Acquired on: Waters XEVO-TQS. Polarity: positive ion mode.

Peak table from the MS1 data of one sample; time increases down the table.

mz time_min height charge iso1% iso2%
161.505 0.15 2.3e6 - - -
127.773 0.15 1.8e6 - - -
126.812 0.15 1.6e6 - - -
174.115 0.22 2.3e6 - - -
84.951 0.25 2.2e6 - - -
126.748 0.25 1.5e6 - - -
128.797 0.29 5.8e7 - - -
128.733 0.29 5.6e7 - - -
128.989 0.29 5.3e7 - - -
128.861 0.29 5.3e7 - - -
128.925 0.29 5.2e7 - - -
129.053 0.29 4.9e7 - - -
128.605 0.29 4.8e7 - - -
129.117 0.29 4.4e7 - - -
129.181 0.29 2.7e7 - - -
128.285 0.29 7.9e6 - - -
234.858 0.29 5.2e6 - - -
208.871 0.29 3.1e6 - - -
146.783 0.29 2.4e6 - - -
222.377 0.29 1.7e6 - - -
209.127 0.29 1.7e6 - - -
133.981 0.29 1.4e6 - - -
235.242 0.32 2.7e6 - - -
161.889 0.32 2.4e6 - - -
168.930 0.32 2.1e6 - - -
132.957 0.32 1.9e6 - - -
160.289 0.32 1.9e6 - - -
188.836 0.32 1.7e6 - - -
198.758 0.36 3.1e6 - - -
150.367 0.36 2.9e6 - - -
86.551 0.36 2.9e6 - - -
221.481 0.36 2.4e6 - - -
149.535 0.36 2.3e6 - - -
171.426 0.36 2.2e6 - - -
86.167 0.36 2.1e6 - - -
194.661 0.36 2.1e6 - - -
133.725 0.36 2.0e6 - - -
147.935 0.39 2.1e6 - - -
110.938 0.42 3.2e6 - - -
133.917 0.42 2.2e6 - - -
